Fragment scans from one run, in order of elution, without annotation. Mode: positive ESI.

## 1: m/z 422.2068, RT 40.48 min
	239.1792/21
	360.9903/20
	361.8659/9
	363.0946/17
	376.0971/11
	385.1670/7
	402.9593/31
	403.9990/13
	404.9577/26
	420.0755/100

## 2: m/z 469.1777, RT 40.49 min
	248.9836/37
	250.9540/78
	383.9937/95
	384.9416/22
	430.8678/100
	431.9151/45
	432.8545/41
	448.8596/28
	450.9881/49
	467.0409/34

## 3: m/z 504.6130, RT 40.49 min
	249.0688/47
	250.0133/7
	250.9784/8
	277.0168/100
	278.0306/20
	291.1257/8
	292.9255/55
	384.0034/12
	486.9041/11
	502.7575/9

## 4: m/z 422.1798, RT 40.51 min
	86.1228/13
	239.0565/20
	360.2731/9
	361.0415/28
	362.9876/15
	376.2444/15
	403.2648/14
	404.0423/23
	405.0710/30
	420.0495/100

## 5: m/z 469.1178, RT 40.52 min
	248.9747/21
	250.9839/64
	384.1420/60
	385.0277/17
	430.8340/100
	431.9449/36
	432.9294/28
	448.9274/21
	451.0329/39
	467.0732/26

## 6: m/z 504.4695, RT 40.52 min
	248.9169/43
	249.9731/8
	250.9697/8
	276.9971/100
	277.9382/14
	291.0427/9
	292.9133/44
	383.9789/13
	484.9469/9
	486.8767/11

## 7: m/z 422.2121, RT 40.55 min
	239.0200/13
	359.8179/9
	360.9903/20
	363.0023/15
	364.2094/7
	376.0856/10
	402.8257/39
	404.0471/9
	405.0242/24
	420.0098/100

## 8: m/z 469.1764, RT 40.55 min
	248.9858/26
	251.0524/93
	384.0669/79
	430.8381/100
	431.9165/36
	432.8961/34
	448.8592/31
	450.0493/17
	451.1202/39
	467.0201/29

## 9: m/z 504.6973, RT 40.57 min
	248.9614/42
	250.0397/10
	251.0287/12
	276.9594/100
	278.0798/19
	278.9831/7
	293.0005/78
	383.9978/16
	486.8976/12
	503.0650/8

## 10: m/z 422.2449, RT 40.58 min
	239.0245/10
	360.9550/27
	362.9873/11
	376.2435/6
	377.0673/6
	386.9490/5
	402.8755/15
	403.8719/8
	404.9424/28
	420.0484/100

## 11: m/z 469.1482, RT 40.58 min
	248.9398/30
	250.7733/76
	383.9523/77
	385.1524/18
	430.9264/100
	431.9078/33
	432.9068/30
	448.8453/32
	450.9228/41
	467.0669/24

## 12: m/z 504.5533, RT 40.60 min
	249.0130/44
	250.0787/9
	250.9965/8
	276.9219/100
	278.0314/17
	292.9442/48
	383.9840/10
	484.8365/6
	485.8796/7
	486.9656/12

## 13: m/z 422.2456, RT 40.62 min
	86.0883/13
	239.1167/22
	361.0178/19
	363.0669/14
	375.0285/14
	377.1676/7
	402.9155/24
	404.0634/20
	405.0421/46
	420.0474/100

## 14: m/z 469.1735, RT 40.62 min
	249.0246/30
	250.9330/89
	383.9389/94
	430.8947/100
	431.8476/30
	432.9525/35
	448.9300/22
	450.0047/17
	451.0268/38
	466.9933/26

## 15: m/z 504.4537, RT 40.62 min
	248.9435/49
	250.0753/8
	250.9505/6
	276.9075/100
	277.9784/17
	290.9254/8
	293.0369/45
	383.9212/12
	485.0335/8
	486.9687/8

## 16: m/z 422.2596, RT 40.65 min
	86.0069/16
	209.0198/11
	239.0508/17
	360.9343/25
	362.0982/21
	363.0438/16
	375.0350/10
	403.0151/24
	404.8697/26
	420.0159/100

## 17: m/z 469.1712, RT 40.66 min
	249.0741/29
	250.9626/79
	384.0464/85
	430.8441/100
	431.8025/38
	432.9117/35
	448.8344/31
	450.9343/46
	452.1110/15
	467.0509/27

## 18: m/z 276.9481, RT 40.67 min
	203.1603/3
	217.0539/100
	259.1708/23
	275.1826/9

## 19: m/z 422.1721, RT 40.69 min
	239.1021/17
	360.1371/12
	360.9494/33
	374.9394/13
	376.1893/12
	386.9259/12
	402.8971/35
	404.1329/19
	405.1713/27
	420.0287/100

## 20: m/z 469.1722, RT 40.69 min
	249.0106/28
	250.8571/88
	383.9072/65
	385.0130/21
	430.8396/100
	431.8973/38
	432.8540/28
	449.0266/37
	450.9703/44
	467.0158/22

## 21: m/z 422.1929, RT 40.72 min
	86.0833/10
	239.0965/12
	360.9700/9
	361.9200/13
	376.0071/10
	385.0850/10
	403.1164/12
	404.2320/10
	404.9664/15
	420.0944/100

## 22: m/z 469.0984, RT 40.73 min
	248.9713/30
	250.8872/71
	384.0410/73
	430.8715/100
	431.9930/43
	432.8541/26
	448.7978/27
	449.9956/21
	451.0484/45
	467.0051/23

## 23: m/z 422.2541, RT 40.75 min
	86.0677/16
	238.9732/18
	360.8899/45
	361.9857/9
	363.0005/13
	376.0896/9
	403.0406/14
	403.9447/15
	404.8761/42
	420.0357/100

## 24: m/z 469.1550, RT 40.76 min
	248.9928/28
	250.9532/94
	384.0667/78
	430.8700/100
	431.8422/43
	432.9641/39
	448.6815/25
	450.0495/20
	450.9700/39
	467.0772/31

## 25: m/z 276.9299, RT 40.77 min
	198.8238/12
	214.8958/11
	217.0134/100
	230.8912/3

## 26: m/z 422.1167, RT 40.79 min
	239.1543/16
	284.9854/12
	360.9120/49
	362.0406/13
	362.9787/16
	377.0368/15
	402.9521/36
	404.0793/26
	405.0646/41
	420.1003/100

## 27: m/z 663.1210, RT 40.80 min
	551.0596/19
	552.1837/3
	607.1360/100
	608.1285/11

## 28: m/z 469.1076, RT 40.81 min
	248.9792/31
	250.9631/81
	383.9293/66
	430.8812/100
	431.8373/34
	432.8563/30
	448.8577/27
	449.9733/19
	450.9863/40
	467.0410/27

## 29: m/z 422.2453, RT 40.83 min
	239.0778/15
	360.8956/36
	361.9838/18
	362.9736/17
	364.1116/9
	385.0492/14
	403.0861/28
	404.0627/21
	404.9714/37
	420.1161/100

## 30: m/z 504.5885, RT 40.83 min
	249.0002/52
	250.0045/9
	250.8922/13
	276.9469/100
	278.0874/22
	291.0604/9
	292.9556/74
	384.1153/14
	486.9344/14
	503.0126/8

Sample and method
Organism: Natronocalculus amylovorans
Acquired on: LTQ XL
Study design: Intact polar lipids of halo(alkali)philic archaea from hypersaline lakes were profiled, one run per strain. The design is a survey of lipid composition across species, with no experimental treatment.
Preparation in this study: Freeze-dried biomass extracted by modified Bligh-Dyer, redissolved in hexane:isopropanol:water, analysed by normal-phase HPLC-ion trap MS (LTQ XL).
Setting: hypersaline lake isolate
Material: archaeal biomass lipid extract
Dataset: Lipidome of archaea From Hypersaline Lakes2
